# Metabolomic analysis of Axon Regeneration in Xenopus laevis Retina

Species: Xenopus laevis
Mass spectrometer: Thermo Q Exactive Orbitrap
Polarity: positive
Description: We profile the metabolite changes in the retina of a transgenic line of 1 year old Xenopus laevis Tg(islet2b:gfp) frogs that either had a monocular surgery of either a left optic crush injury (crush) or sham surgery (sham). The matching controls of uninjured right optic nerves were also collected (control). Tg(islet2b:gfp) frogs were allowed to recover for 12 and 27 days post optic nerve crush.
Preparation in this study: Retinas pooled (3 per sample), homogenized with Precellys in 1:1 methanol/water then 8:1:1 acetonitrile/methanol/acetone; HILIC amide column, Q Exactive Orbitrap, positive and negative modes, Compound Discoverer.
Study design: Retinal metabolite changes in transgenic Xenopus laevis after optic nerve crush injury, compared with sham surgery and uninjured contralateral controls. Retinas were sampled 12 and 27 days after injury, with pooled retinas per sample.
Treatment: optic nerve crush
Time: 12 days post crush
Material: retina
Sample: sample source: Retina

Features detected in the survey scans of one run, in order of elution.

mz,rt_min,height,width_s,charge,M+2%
96.064,3.62,9.2e5,14,-,-
84.058,3.62,7.6e5,7,-,-
314.304,3.62,7.3e5,57,-,-
88.112,3.62,5.9e5,25,-,-
195.149,3.62,5.6e5,26,-,-
101.108,3.62,3.5e5,53,-,-
282.315,3.62,2.9e5,8,1,19
124.112,3.62,1.9e5,36,-,-
143.081,3.62,1.9e5,13,-,-
296.294,3.62,1.3e5,8,-,-
212.200,3.62,1.2e5,16,-,-
220.205,3.62,1.1e5,19,-,-
291.216,3.62,1.0e5,14,-,-
313.198,3.62,8.7e4,10,-,-
299.269,3.62,8.0e4,49,-,-
128.143,3.62,7.8e4,35,-,-
277.113,3.64,1.2e5,8,-,-
478.292,3.64,8.4e4,8,-,-
564.889,3.66,8.3e5,4,-,-
578.904,3.66,7.5e5,5,-,-
344.227,3.66,5.2e5,8,1,-
388.253,3.66,4.3e5,9,1,-
550.873,3.66,4.0e5,4,-,-
554.904,3.66,3.7e5,4,-,-
488.357,3.66,2.8e5,8,-,-
576.409,3.66,2.5e5,15,2,-
540.889,3.66,2.3e5,4,-,-
444.331,3.66,1.8e5,12,-,-
522.318,3.66,1.5e5,7,-,-
366.291,3.66,1.3e5,8,-,-
240.027,3.66,1.3e5,6,-,-
654.396,3.66,1.2e5,7,-,-
566.344,3.66,1.2e5,6,-,-
215.983,3.66,1.0e5,7,-,-
610.370,3.66,9.8e4,8,-,-
326.377,3.66,9.4e4,8,-,-
305.156,3.66,9.1e4,8,-,-
301.204,3.66,9.1e4,8,-,-
338.260,3.66,9.1e4,13,-,-
279.083,3.66,8.9e4,8,-,-
174.185,3.66,8.3e4,12,-,-
361.145,3.66,7.9e4,22,-,-
331.208,3.66,7.6e4,9,-,-
378.197,3.68,6.6e5,13,1,-
305.302,3.68,5.4e5,8,-,-
199.001,3.68,5.1e5,5,-,-
256.175,3.68,4.5e5,9,-,-
193.133,3.68,4.3e5,60,1,-
273.167,3.68,3.3e5,13,-,-
284.206,3.68,3.2e5,9,1,-
263.088,3.68,2.5e5,9,1,-
196.004,3.68,2.3e5,6,-,-
256.263,3.68,2.0e5,8,-,-
353.144,3.68,2.0e5,10,1,-
200.996,3.68,2.0e5,6,-,-
328.232,3.68,2.0e5,7,-,-
153.138,3.68,1.9e5,31,-,-
284.339,3.68,1.9e5,10,-,-
537.877,3.68,1.9e5,4,-,-
217.104,3.68,1.6e5,12,-,-
285.327,3.68,1.4e5,8,-,-
203.995,3.68,1.3e5,7,-,-
387.086,3.68,1.2e5,10,-,-
252.019,3.68,1.2e5,9,-,-
330.299,3.68,1.1e5,28,-,-
261.130,3.68,1.0e5,8,-,-
322.135,3.68,9.7e4,9,-,-
428.336,3.68,9.5e4,10,-,-
621.438,3.68,9.3e4,13,-,-
533.386,3.68,9.3e4,12,-,-
354.284,3.68,9.2e4,9,-,-
564.358,3.68,9.1e4,9,-,-
157.133,3.68,7.7e4,32,-,-
372.258,3.68,7.7e4,10,-,-
139.123,3.69,9.5e5,32,1,-
102.128,3.69,7.0e5,36,-,-
155.118,3.69,6.8e5,35,-,-
182.190,3.69,6.6e5,59,1,-
114.128,3.69,5.6e5,66,-,-
278.066,3.69,4.8e5,5,2,-
127.123,3.69,4.5e5,31,-,-
101.071,3.69,4.0e5,79,-,-
120.056,3.69,3.6e5,187,-,-
196.206,3.69,3.4e5,19,1,-
210.160,3.69,1.9e5,36,-,-
294.227,3.69,1.7e5,13,-,-
171.149,3.69,1.2e5,87,-,-
350.166,3.69,1.1e5,10,-,-
241.183,3.69,1.1e5,5,-,-
240.144,3.69,9.9e4,15,-,-
297.246,3.69,9.8e4,12,-,-
495.089,3.69,9.5e4,14,1,-
286.273,3.69,9.4e4,25,-,-
226.128,3.69,9.2e4,31,-,-
136.087,3.69,8.2e4,28,-,-
350.289,3.69,8.2e4,20,-,-
84.058,3.71,7.6e5,10,-,-
115.123,3.71,4.2e5,19,-,-
124.097,3.71,1.8e5,73,-,-
172.169,3.71,8.9e4,14,-,-
77.071,3.75,1.4e5,110,-,-
108.068,3.75,1.0e5,61,-,-
240.231,3.75,9.9e4,7,-,-
95.062,3.75,8.3e4,17,-,-
83.053,3.76,2.0e5,4,-,-
95.059,3.76,1.2e5,38,-,-
331.322,3.78,1.2e5,16,-,-
335.245,3.78,1.2e5,20,-,-
156.138,3.80,1.4e5,157,-,-
124.087,3.82,1.2e5,85,-,-
120.056,3.88,2.9e5,67,-,-
191.154,3.90,1.2e5,30,-,-
143.118,3.92,5.2e5,38,1,-
166.122,3.92,1.8e5,27,-,-
263.088,3.92,1.2e5,9,-,-
83.086,3.92,1.2e5,14,-,-
101.109,3.92,7.9e4,37,-,-
343.295,3.97,1.5e5,10,-,-
100.114,3.97,1.1e5,12,-,-
158.154,3.99,1.1e6,21,1,-
129.102,3.99,1.0e6,51,-,-
345.310,3.99,1.3e5,14,-,-
83.068,3.99,9.6e4,12,-,-
182.081,3.99,8.4e4,28,-,-
159.112,4.01,1.8e5,22,-,-
164.091,4.01,8.8e4,49,-,-
168.113,4.02,5.5e5,21,-,-
182.128,4.02,3.4e5,22,1,-
85.076,4.02,3.2e5,7,-,-
202.180,4.02,2.5e5,7,-,-
87.056,4.02,1.9e5,20,-,-
151.096,4.02,1.2e5,72,-,-
153.102,4.02,1.1e5,46,-,-
127.087,4.02,1.0e5,31,-,-
223.173,4.02,7.6e4,103,-,-
315.263,4.04,1.2e5,22,-,-
98.080,4.04,9.8e4,28,-,-
73.077,4.08,1.1e5,25,-,-
72.081,4.09,5.8e5,30,1,-
158.117,4.09,1.5e5,30,-,-
114.104,4.09,9.2e4,20,-,-
141.102,4.11,4.9e5,32,-,-
317.279,4.11,1.1e5,23,-,-
70.066,4.11,1.0e5,97,-,-
155.087,4.13,4.9e5,4,-,-
117.114,4.13,4.0e5,4,-,-
74.061,4.13,3.2e5,137,-,-
83.056,4.13,2.6e5,6,-,-
84.081,4.13,2.1e5,31,-,-
115.087,4.13,1.3e5,52,-,-
98.097,4.13,1.0e5,74,-,-
210.133,4.15,4.0e5,5,-,-
99.092,4.15,2.2e5,30,-,-
119.120,4.15,8.4e4,18,-,-
109.076,4.16,2.1e5,23,-,-
83.068,4.16,9.4e4,7,-,-
472.362,4.16,8.0e4,15,-,-
324.150,4.18,6.6e5,10,1,-
84.058,4.18,6.0e5,10,-,-
314.304,4.18,1.7e5,12,-,-
378.197,4.18,1.7e5,6,-,-
271.274,4.18,1.6e5,9,-,-
178.122,4.18,1.2e5,50,-,-
203.995,4.18,8.2e4,6,-,-
152.107,4.18,7.9e4,29,-,-
88.076,4.20,1.1e6,7,-,-
199.001,4.20,6.0e5,4,-,-
318.291,4.20,4.2e5,12,-,-
200.996,4.20,2.3e5,5,-,-
578.904,4.20,2.0e5,4,-,-
305.302,4.20,1.9e5,12,-,-
313.320,4.20,1.9e5,12,1,-
299.305,4.20,1.8e5,5,-,-
252.019,4.20,1.6e5,5,-,-
240.027,4.20,1.5e5,5,-,-
228.268,4.20,1.5e5,10,-,-
258.279,4.20,1.3e5,9,-,-
301.329,4.20,1.2e5,13,-,-
215.983,4.20,1.1e5,5,-,-
197.164,4.20,7.7e4,17,-,-
71.025,4.22,4.6e5,13,-,-
350.166,4.22,8.0e4,10,-,-
83.057,4.23,1.5e5,13,-,-
83.069,4.23,1.1e5,10,-,-
83.068,4.23,1.1e5,14,-,-
95.059,4.23,1.0e5,8,-,-
119.126,4.27,1.4e6,20,-,-
114.111,4.27,9.4e5,12,-,-
396.208,4.27,1.5e5,10,1,-
432.279,4.27,1.4e5,10,-,-
335.130,4.27,1.3e5,7,-,-
123.092,4.27,1.2e5,22,-,-
319.295,4.27,8.7e4,15,-,-
227.188,4.27,8.2e4,10,-,-
256.299,4.29,1.4e6,12,1,-
332.330,4.29,1.3e6,12,1,-
168.126,4.29,1.1e6,5,1,31
100.087,4.29,1.1e6,8,1,-
304.299,4.29,1.1e6,12,-,-
298.310,4.29,1.0e6,10,1,-
102.128,4.29,8.9e5,8,-,-
146.117,4.29,7.6e5,4,-,-
300.325,4.29,5.9e5,12,-,-
212.152,4.29,4.4e5,5,-,-
278.066,4.29,4.2e5,5,2,-
360.361,4.29,2.9e5,12,-,-
144.138,4.29,2.9e5,5,-,-
160.133,4.29,2.6e5,17,-,-
130.123,4.29,2.5e5,17,-,-
263.088,4.29,2.4e5,5,-,-
320.288,4.29,1.8e5,12,-,-
353.144,4.29,1.7e5,10,-,-
224.175,4.29,1.7e5,23,-,-
328.232,4.29,1.5e5,10,-,-
214.149,4.29,1.5e5,5,-,-
176.139,4.29,1.4e5,5,-,-
346.309,4.29,1.3e5,10,-,-
138.091,4.29,1.3e5,15,-,-
282.315,4.29,1.1e5,5,-,-
180.174,4.29,1.1e5,5,-,-
155.154,4.29,1.1e5,12,-,-
233.201,4.29,1.1e5,10,-,-
312.289,4.29,1.0e5,8,-,-
354.284,4.29,1.0e5,12,-,-
116.143,4.29,9.1e4,20,-,-
277.113,4.29,9.0e4,6,-,-
533.386,4.29,8.5e4,12,-,-
261.130,4.29,8.2e4,4,-,-
389.177,4.29,7.8e4,12,-,-
84.058,4.32,5.9e5,5,-,-
83.054,4.34,1.0e5,7,-,-
84.058,4.37,5.2e5,3,-,-
165.051,4.37,3.2e5,34,-,-
117.114,4.43,6.9e5,18,-,-
254.159,4.43,5.1e5,20,1,-
171.112,4.43,1.5e5,12,-,-
226.075,4.43,1.3e5,8,-,-
139.086,4.43,1.2e5,26,-,-
114.104,4.43,8.0e4,14,-,-
83.068,4.44,1.1e5,6,-,-
292.123,4.44,1.0e5,14,-,-
84.081,4.46,2.1e5,35,-,-
108.081,4.46,8.8e4,118,-,-
104.071,4.46,8.7e4,72,-,-
225.071,4.48,1.3e6,13,1,15
206.077,4.48,6.1e5,13,1,16
101.071,4.48,3.4e5,17,-,-
71.025,4.48,3.4e5,36,-,-
212.985,4.48,1.1e5,30,-,-
210.128,4.48,9.5e4,17,-,-
196.003,4.50,9.8e5,27,-,-
165.051,4.50,9.7e5,12,1,14
278.066,4.50,9.1e5,4,2,-
131.081,4.50,5.4e5,25,-,-
181.028,4.50,3.5e5,24,-,-
222.054,4.50,2.9e5,22,1,-
184.045,4.50,2.4e5,13,-,-
124.097,4.50,2.0e5,37,-,-
279.064,4.50,1.4e5,7,2,-
105.111,4.50,1.4e5,21,-,-
183.061,4.50,1.2e5,7,-,-
166.051,4.50,1.1e5,13,-,-
193.143,4.50,8.7e4,39,-,-
178.107,4.51,1.4e5,31,-,-
114.091,4.51,1.4e5,130,-,-
206.102,4.51,1.2e5,40,-,-
176.091,4.51,1.1e5,25,-,-
112.076,4.51,1.0e5,86,-,-
136.112,4.53,2.1e5,83,-,-
134.081,4.53,1.3e5,29,-,-
83.056,4.55,2.0e5,5,-,-
160.096,4.55,1.8e5,27,-,-
89.079,4.55,1.7e5,31,-,-
241.049,4.57,8.1e5,27,1,-
237.030,4.57,2.5e5,25,-,-
200.023,4.57,2.0e5,23,-,-
169.133,4.57,1.8e5,30,-,-
256.024,4.58,1.1e5,30,-,-
140.095,4.58,1.0e5,28,-,-
125.071,4.58,9.0e4,28,-,-
82.066,4.62,1.6e5,21,-,-
103.059,4.64,1.6e5,49,-,-
79.990,4.65,6.1e5,25,-,-
168.123,4.65,2.3e5,38,-,-
260.044,4.65,1.3e5,25,-,-
116.107,4.69,3.9e5,96,-,-
197.000,4.70,4.3e5,7,-,-
238.027,4.70,1.6e5,7,-,-
124.076,4.70,1.0e5,41,-,-
157.097,4.72,3.5e5,26,-,-
120.102,4.72,1.3e5,40,-,-
90.092,4.74,1.0e6,44,-,-
153.090,4.77,7.5e5,13,-,-
301.284,4.77,5.2e5,14,1,-
326.073,4.77,1.0e5,10,-,-
134.117,4.81,7.0e5,30,1,-
125.107,4.81,6.7e5,37,-,-
352.182,4.81,6.5e5,13,1,-
240.180,4.81,5.5e5,26,-,-
212.149,4.81,5.3e5,76,1,-
84.058,4.81,4.5e5,17,-,-
199.001,4.81,4.2e5,10,-,-
332.330,4.81,2.9e5,14,-,-
304.299,4.81,2.6e5,14,1,-
127.123,4.81,2.6e5,36,-,-
329.315,4.81,2.4e5,14,1,-
183.162,4.81,2.2e5,15,-,-
298.310,4.81,2.2e5,14,1,-
200.996,4.81,1.5e5,10,-,-
300.325,4.81,1.3e5,13,-,-
318.291,4.81,1.2e5,14,-,-
325.154,4.81,8.8e4,13,-,-
185.159,4.81,8.5e4,16,-,-
240.027,4.81,8.1e4,10,-,-
122.096,4.84,3.9e5,87,-,-
324.150,4.88,4.2e5,17,-,-
121.016,4.90,7.7e4,37,-,-
146.980,4.93,4.7e5,20,-,-
107.090,4.97,9.1e4,17,-,-
97.076,5.02,4.4e5,13,-,-
217.104,5.05,8.8e5,6,-,-
130.097,5.05,3.1e5,7,-,-
164.128,5.05,2.0e5,5,-,-
261.130,5.05,1.3e5,6,-,-
271.151,5.05,1.2e5,5,-,-
224.175,5.05,7.8e4,7,-,-
215.125,5.14,7.7e5,5,-,-
278.568,5.14,3.9e5,4,-,-
192.123,5.14,2.2e5,10,-,-
279.064,5.14,1.3e5,4,2,-
203.995,5.14,1.1e5,5,-,-
286.064,5.14,1.0e5,5,-,-
79.990,5.18,8.2e5,26,1,-
100.087,5.18,2.0e5,18,-,-
319.163,5.18,1.3e5,9,-,-
96.064,5.21,4.1e5,15,-,-
226.951,5.23,9.6e5,6,-,-
144.102,5.23,2.4e5,12,-,-
105.041,5.23,2.4e5,6,-,-
267.967,5.23,1.1e5,7,-,-
194.138,5.23,9.1e4,5,-,-
156.113,5.23,8.4e4,12,-,-
224.175,5.23,8.1e4,12,-,-
301.284,5.23,7.8e4,14,-,-
203.217,5.23,7.7e4,17,-,-
131.064,5.23,7.7e4,12,-,-
90.092,5.25,8.6e5,26,-,-
222.169,5.25,6.2e5,288,-,-
173.078,5.25,5.0e5,19,-,-
168.123,5.25,2.5e5,23,-,-
210.169,5.25,1.7e5,23,-,-
182.138,5.25,1.3e5,24,-,-
132.081,5.25,1.3e5,84,-,-
151.096,5.25,1.2e5,15,-,-
269.965,5.25,1.0e5,9,-,-
103.131,5.25,9.7e4,45,-,-
133.076,5.25,7.8e4,24,-,-
278.066,5.26,1.0e6,5,-,-
215.125,5.26,8.3e5,5,1,-
101.071,5.26,2.4e5,18,-,-
279.064,5.26,1.2e5,9,-,-
286.064,5.26,9.0e4,5,-,-
208.154,5.26,7.9e4,21,-,-
122.096,5.28,4.1e5,25,-,-
444.928,5.28,1.8e5,15,-,-
512.916,5.28,1.2e5,15,-,-
390.957,5.30,1.3e5,15,-,-
322.969,5.30,1.2e5,19,-,-
458.944,5.30,1.0e5,13,-,-
526.931,5.30,7.6e4,8,-,-
146.019,5.32,7.9e5,17,-,-
116.107,5.32,3.8e5,18,-,-
188.089,5.32,3.1e5,18,-,-
214.006,5.32,2.5e5,17,-,-
84.081,5.32,1.6e5,27,-,-
83.063,5.32,1.4e5,20,-,-
100.040,5.32,1.4e5,22,-,-
186.995,5.32,1.1e5,12,-,-
165.013,5.32,1.1e5,18,-,-
215.223,5.32,1.0e5,9,-,-
83.068,5.32,8.9e4,9,-,-
83.057,5.33,1.0e5,14,-,-
102.128,5.35,1.4e6,47,-,-
118.123,5.35,1.2e6,12,-,-
179.035,5.35,1.2e6,4,1,39
100.112,5.35,1.1e6,13,-,-
79.990,5.35,1.0e6,7,-,-
172.979,5.35,9.8e5,17,1,-
255.156,5.35,9.4e5,5,1,-
240.966,5.35,9.3e5,17,-,-
162.008,5.35,8.7e5,4,-,-
114.128,5.35,7.8e5,18,1,-
199.990,5.35,6.9e5,18,-,-
145.985,5.35,6.3e5,4,-,-
196.206,5.35,6.3e5,4,1,-
196.144,5.35,5.4e5,4,-,-
97.076,5.35,5.1e5,17,-,-
294.938,5.35,5.1e5,17,-,-
308.954,5.35,4.8e5,18,-,-
129.138,5.35,4.5e5,6,-,-
